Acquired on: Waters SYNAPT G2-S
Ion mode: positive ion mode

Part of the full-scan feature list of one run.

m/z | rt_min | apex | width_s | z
284.234 | 12.47 | 5.0e2 | 5 | -
321.240 | 12.47 | 3.4e2 | 15 | -
279.230 | 12.47 | 3.2e2 | 7 | -
421.324 | 12.48 | 6.4e2 | 2 | -
483.376 | 12.48 | 4.6e2 | 4 | -
527.317 | 12.48 | 4.4e2 | 3 | -
702.528 | 12.48 | 4.3e2 | 2 | -
528.416 | 12.48 | 3.4e2 | 4 | -
699.430 | 12.48 | 3.2e2 | 9 | -
661.432 | 12.48 | 2.6e2 | 3 | -
233.073 | 12.48 | 2.5e2 | 11 | -
787.497 | 12.48 | 2.5e2 | 4 | -
459.281 | 12.49 | 5.5e2 | 4 | -
415.249 | 12.49 | 3.4e2 | 4 | -
435.205 | 12.49 | 3.0e2 | 9 | -
438.350 | 12.49 | 5.0e2 | 3 | 1
354.286 | 12.49 | 4.3e2 | 5 | -
281.245 | 12.49 | 3.6e2 | 5 | -
263.235 | 12.49 | 3.5e2 | 8 | -
743.460 | 12.49 | 3.1e2 | 9 | 1
635.405 | 12.49 | 3.1e2 | 2 | -
719.543 | 12.49 | 2.9e2 | 7 | -
285.240 | 12.49 | 2.6e2 | 3 | -
308.207 | 12.49 | 2.4e2 | 4 | -
543.293 | 12.49 | 2.4e2 | 4 | -
171.143 | 12.49 | 5.3e2 | 15 | -
823.346 | 12.49 | 4.9e2 | 22 | -
615.461 | 12.49 | 4.7e2 | 3 | -
283.077 | 12.49 | 3.7e2 | 11 | -
236.165 | 12.49 | 3.5e2 | 5 | -
81.062 | 12.49 | 2.8e2 | 3 | -
181.117 | 12.49 | 2.7e2 | 5 | -
399.278 | 12.50 | 6.2e2 | 4 | -
301.142 | 12.50 | 5.2e2 | 7 | -
170.090 | 12.50 | 2.8e2 | 10 | -
617.903 | 12.50 | 2.7e2 | 2 | -
121.094 | 12.50 | 2.5e2 | 7 | -
218.151 | 12.50 | 2.4e2 | 9 | -
135.110 | 12.51 | 3.4e2 | 2 | -
371.225 | 12.51 | 3.4e2 | 19 | -
